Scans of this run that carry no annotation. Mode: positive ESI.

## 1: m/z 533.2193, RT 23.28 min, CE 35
226.144:6 244.027:27 301.089:11 399.213:8 416.159:100 417.303:14 418.398:4 419.352:4 470.294:4 480.397:4 487.195:8 488.203:4 497.235:7 498.210:16 514.559:18 515.350:46 516.299:17 524.650:3

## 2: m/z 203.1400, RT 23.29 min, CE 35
131.988:100 156.990:47 184.947:50

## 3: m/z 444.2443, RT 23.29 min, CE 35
146.990:4 170.082:5 183.030:4 199.033:11 211.011:13 216.021:12 217.020:8 234.061:34 244.245:4 298.229:21 313.191:7 316.117:4 331.209:100 408.280:4 409.313:5 426.296:46 427.316:20 435.410:5

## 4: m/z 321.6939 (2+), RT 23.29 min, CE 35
157.015:7 173.011:8 175.153:10 190.041:9 201.091:37 221.694:10 262.212:7 263.121:12 264.416:6 287.246:7 288.211:4 303.225:10 304.330:17 305.283:74 312.734:50 314.866:6 424.626:4 442.294:100

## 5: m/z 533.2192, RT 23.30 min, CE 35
226.107:6 244.089:25 301.108:9 385.265:4 398.335:5 399.234:8 416.128:100 417.355:15 418.505:5 419.328:5 470.288:3 487.237:5 488.284:5 497.297:10 498.237:14 514.583:14 515.328:40 516.257:16

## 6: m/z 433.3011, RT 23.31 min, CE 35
217.194:17 243.124:25 300.023:12 314.267:21 328.263:7 341.406:7 344.097:6 364.370:7 397.234:9 413.911:7 415.113:100 416.074:5 417.398:12 421.661:10 422.293:6 424.216:55 424.924:21 425.898:9

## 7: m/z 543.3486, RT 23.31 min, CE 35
226.206:21 244.253:46 295.324:5 313.263:6 331.319:84 341.208:8 397.304:6 413.174:5 430.389:5 444.446:8 454.246:6 498.033:4 507.402:6 508.437:4 513.260:6 525.331:100 526.423:9 534.062:15

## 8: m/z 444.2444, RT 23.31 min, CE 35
146.937:4 183.110:4 199.034:8 211.003:14 215.983:17 217.048:11 229.188:4 230.151:3 234.132:41 244.176:9 298.208:31 313.183:6 331.136:100 409.223:6 426.302:55 427.362:18 434.683:11 435.662:6

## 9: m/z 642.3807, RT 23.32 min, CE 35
240.217:3 309.186:9 327.198:92 381.247:4 399.226:13 442.339:29 509.353:37 527.292:30 568.370:4 598.784:6 624.478:100 625.510:5

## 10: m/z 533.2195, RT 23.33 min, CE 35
226.022:5 244.030:24 301.062:12 399.168:10 416.191:100 417.273:10 419.319:4 470.228:4 487.253:6 488.399:3 497.396:9 498.320:13 514.430:10 515.304:36 516.248:14

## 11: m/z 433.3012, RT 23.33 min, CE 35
226.949:13 262.972:13 297.164:13 301.308:12 341.056:16 350.656:21 354.752:15 360.808:88 367.206:16 375.963:28 389.028:12 390.202:15 391.458:13 415.268:81 421.369:46 423.812:81 424.481:100 426.840:57

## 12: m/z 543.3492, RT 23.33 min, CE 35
226.176:18 244.159:62 295.314:5 313.298:17 331.217:100 341.310:6 355.218:6 430.301:5 444.359:7 454.279:6 507.378:5 508.467:7 513.463:7 521.538:5 525.332:100 526.368:17 534.062:20 534.844:5

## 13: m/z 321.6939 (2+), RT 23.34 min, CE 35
173.084:5 175.025:4 201.007:36 221.646:6 303.127:5 304.195:6 305.274:17 312.694:33 442.352:100

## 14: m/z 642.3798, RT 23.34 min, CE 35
199.038:3 309.275:11 327.175:100 381.463:3 399.207:14 442.336:31 509.414:38 527.325:31 598.457:3 606.313:3 624.427:85

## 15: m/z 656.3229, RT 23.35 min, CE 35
226.108:7 355.169:10 356.214:5 394.249:4 422.273:14 423.267:9 442.201:7 443.395:7 452.308:5 460.235:71 461.314:30 551.357:61 552.425:45 557.382:100 558.361:59 638.405:20 639.381:25 640.380:5

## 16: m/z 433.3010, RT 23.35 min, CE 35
243.037:8 263.188:20 301.079:6 313.962:10 326.216:7 360.792:13 368.919:10 389.043:8 389.721:9 394.904:11 397.258:9 414.427:11 415.287:67 416.380:24 421.078:10 424.013:100 425.013:7 426.835:27

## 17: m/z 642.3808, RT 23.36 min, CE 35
240.092:4 309.223:11 327.216:96 381.229:3 399.335:11 442.291:29 509.427:46 527.248:33 598.387:4 624.433:100 633.021:4

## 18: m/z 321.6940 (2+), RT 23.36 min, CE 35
173.140:5 175.140:3 200.993:44 221.645:7 287.254:3 304.264:5 305.262:21 312.699:33 442.270:100

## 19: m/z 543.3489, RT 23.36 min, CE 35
226.215:17 244.231:59 295.187:5 296.224:4 313.233:12 331.252:92 341.261:6 355.266:6 397.292:7 430.395:6 437.226:4 507.491:7 508.448:5 513.490:6 525.400:100 526.358:7 533.918:13 534.870:5

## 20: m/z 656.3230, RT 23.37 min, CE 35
226.021:7 355.275:8 422.318:16 423.314:6 442.205:6 443.230:6 452.419:5 460.297:79 461.341:30 523.370:5 524.427:3 551.331:66 552.343:44 557.353:100 558.313:60 638.378:22 639.391:21 640.385:3

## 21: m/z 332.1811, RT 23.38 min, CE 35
129.988:14 147.951:100 157.088:25 185.037:96 198.988:4 213.038:16 219.115:24 227.134:24 286.188:5 299.006:4 306.784:8 308.868:4 314.277:36 315.178:4 322.788:11 323.390:9 326.215:10

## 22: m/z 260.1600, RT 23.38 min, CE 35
129.155:8 147.035:54 148.943:7 166.108:8 169.074:3 185.052:100 186.999:4 196.975:11 215.163:6 229.966:6 237.740:5 242.130:74 243.240:82 251.047:52 251.772:4

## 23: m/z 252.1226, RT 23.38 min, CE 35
165.050:6 206.165:100

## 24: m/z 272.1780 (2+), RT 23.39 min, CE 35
185.077:21 213.047:41 263.213:19 331.315:100 444.320:12

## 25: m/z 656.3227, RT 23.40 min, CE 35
226.094:6 323.209:4 355.316:9 422.286:17 423.265:6 442.333:5 443.376:6 452.289:5 460.273:74 461.309:20 523.327:4 551.359:74 552.423:37 557.348:100 558.327:49 638.365:26 639.383:19 640.361:4

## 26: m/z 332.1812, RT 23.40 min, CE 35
129.975:11 147.953:100 156.811:17 184.961:96 199.068:6 213.117:33 219.140:15 227.030:50 242.963:4 268.063:3 296.211:4 306.752:10 314.208:47 324.196:3

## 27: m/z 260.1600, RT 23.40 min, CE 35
129.062:5 147.035:13 157.097:4 185.015:100 214.956:3 236.958:4 242.181:67 243.176:44 250.942:22 251.758:6 253.963:5

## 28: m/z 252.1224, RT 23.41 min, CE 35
165.031:7 206.087:100 242.811:3

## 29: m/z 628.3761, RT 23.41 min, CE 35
253.265:13 270.207:15 324.233:15 341.329:8 367.305:10 384.252:10 395.365:20 412.340:24 509.407:6 527.490:44 566.508:100 584.392:19 592.299:7 593.419:10 609.418:9 610.452:67 611.416:15 619.828:6

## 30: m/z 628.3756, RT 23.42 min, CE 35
217.120:7 253.189:13 270.276:11 324.306:8 341.250:9 367.286:11 384.443:9 395.212:35 412.357:34 509.492:11 527.499:38 566.432:100 584.428:16 593.427:17 609.256:10 610.470:66 611.489:21 619.470:6

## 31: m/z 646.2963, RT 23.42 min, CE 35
513.382:16 514.458:6 531.350:100 627.346:7 628.400:9 629.381:9

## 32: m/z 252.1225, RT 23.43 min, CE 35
165.034:6 206.170:100

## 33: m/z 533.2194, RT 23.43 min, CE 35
226.141:6 244.114:22 245.127:3 301.110:11 398.302:4 399.189:9 416.167:100 417.181:25 419.194:5 470.124:4 487.217:4 488.283:5 497.268:5 498.237:14 499.264:4 515.268:34 516.231:24

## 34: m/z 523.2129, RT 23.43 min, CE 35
227.022:7 244.119:30 262.129:56 323.310:9 342.223:6 359.279:7 374.265:14 391.165:100 428.265:5 486.421:9 487.381:5 488.247:27 489.194:11 504.502:55 505.452:78 506.284:71 514.106:36 515.066:5

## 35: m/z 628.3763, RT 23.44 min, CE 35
253.238:19 270.257:15 307.182:6 324.233:18 341.172:9 367.326:7 384.388:13 395.232:38 412.348:32 509.471:11 527.444:36 566.437:100 584.550:17 593.444:18 594.582:5 609.739:10 610.509:60 611.437:19

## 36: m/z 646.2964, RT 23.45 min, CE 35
513.287:17 514.369:7 531.374:100 627.481:3 628.508:6 629.403:6

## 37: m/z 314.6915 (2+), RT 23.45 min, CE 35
255.141:6 258.250:7 305.753:100 412.441:9

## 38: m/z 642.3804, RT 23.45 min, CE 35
198.952:5 309.227:14 310.275:3 327.223:100 328.233:29 381.238:3 399.220:15 400.328:3 442.305:29 443.346:12 509.309:29 510.253:18 527.292:35 528.330:16 624.453:62 625.441:60 626.463:7

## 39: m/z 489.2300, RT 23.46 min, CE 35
147.002:6 229.059:5 244.211:6 257.990:7 260.167:27 262.172:13 318.261:7 341.197:5 342.166:17 355.089:13 375.302:7 426.320:15 453.521:10 454.321:20 470.228:18 471.342:100 472.239:40 479.675:5

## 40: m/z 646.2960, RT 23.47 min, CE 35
513.350:17 514.456:6 531.379:100 627.374:4 628.367:5 629.422:7

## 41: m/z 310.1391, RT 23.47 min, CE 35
292.212:100 293.186:88 301.215:4

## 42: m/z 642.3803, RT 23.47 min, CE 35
199.058:3 309.212:11 327.259:100 328.365:20 399.209:13 442.361:31 443.345:8 509.359:37 510.397:13 527.287:37 528.245:10 624.447:81 625.438:42

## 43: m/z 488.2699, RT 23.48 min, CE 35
146.984:6 225.953:5 229.162:5 244.246:6 258.129:7 260.191:23 262.221:13 318.228:7 342.140:13 355.185:17 372.242:4 375.268:6 426.153:16 453.459:7 454.318:22 470.212:17 471.320:100 472.225:45

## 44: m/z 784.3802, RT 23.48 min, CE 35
355.241:4 422.389:9 442.175:8 452.392:13 523.509:7 533.463:5 551.366:48 570.411:6 588.410:78 610.422:4 620.338:22 638.352:36 685.483:100 748.276:4 749.386:4 765.769:5 766.475:38 767.508:22

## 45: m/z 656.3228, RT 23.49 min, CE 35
226.029:5 355.277:9 394.362:5 422.212:14 442.205:4 443.413:3 452.312:4 460.307:55 523.395:4 539.340:3 551.417:59 557.350:100 638.333:27 639.377:4

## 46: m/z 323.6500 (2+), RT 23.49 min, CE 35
226.021:7 227.116:8 244.123:57 268.203:8 272.194:18 285.237:4 306.176:26 314.002:5 314.979:66 340.038:4 356.961:4 375.216:8 403.302:100

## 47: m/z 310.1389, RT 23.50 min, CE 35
292.150:100 293.186:88

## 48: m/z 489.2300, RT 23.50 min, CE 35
146.967:6 232.067:5 244.081:5 258.110:5 260.152:16 262.187:11 327.135:3 341.274:5 342.173:11 343.177:3 355.072:21 426.236:17 452.027:4 454.034:30 470.206:11 471.304:100 472.206:46

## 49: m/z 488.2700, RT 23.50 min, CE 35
147.005:23 226.201:13 229.128:21 244.210:20 258.185:19 260.124:100 262.214:52 276.186:17 318.233:31 342.208:50 374.273:13 375.315:24 452.019:22 453.274:16 469.710:34 470.352:53 471.239:15 478.703:16

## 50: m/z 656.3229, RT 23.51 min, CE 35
226.075:5 355.301:8 394.391:3 422.293:14 442.307:5 443.238:4 452.340:5 460.359:56 523.347:4 551.353:64 557.422:100 638.322:25 639.372:6

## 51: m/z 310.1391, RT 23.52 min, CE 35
292.147:100 293.117:85

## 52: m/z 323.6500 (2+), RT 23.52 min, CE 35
226.044:8 226.982:7 244.045:56 268.263:8 272.250:19 285.246:3 306.179:21 314.891:73 340.077:4 357.129:5 375.132:10 403.309:100 444.388:3

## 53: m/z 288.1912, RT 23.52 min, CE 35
171.050:5 199.014:100 213.025:3 270.156:3 271.266:7 279.008:4

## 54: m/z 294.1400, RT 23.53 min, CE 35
120.024:6 129.978:5 147.005:30 247.129:5 259.057:8 260.114:4 276.124:21 277.100:100 284.867:12

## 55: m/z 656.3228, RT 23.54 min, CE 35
226.075:5 355.320:8 422.275:14 442.215:6 443.316:5 452.303:5 460.266:58 523.322:5 551.364:71 557.333:100 638.389:23 639.451:5

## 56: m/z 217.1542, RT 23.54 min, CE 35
71.934:100 117.994:32 170.983:75 188.857:10 199.114:83

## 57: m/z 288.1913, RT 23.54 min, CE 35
171.129:5 199.014:100 271.201:3

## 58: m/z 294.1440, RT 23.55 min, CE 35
120.070:6 130.000:7 147.027:30 247.151:4 259.081:8 260.063:4 276.245:21 277.135:100 285.052:8

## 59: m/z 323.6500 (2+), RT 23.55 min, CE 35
225.980:8 227.037:7 244.059:51 268.197:15 272.248:21 285.129:8 305.124:3 306.150:26 313.864:10 315.013:70 340.081:4 357.077:3 375.055:9 403.320:100 443.370:5 444.358:3

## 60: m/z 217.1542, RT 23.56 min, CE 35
71.915:100 117.928:24 171.021:82 188.810:10 199.002:80

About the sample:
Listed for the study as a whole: food metagenome, blank sample
MS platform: LTQ-FT (Thermo Fisher Scientific)
Sample: organism: food metagenome; food: Natto
Data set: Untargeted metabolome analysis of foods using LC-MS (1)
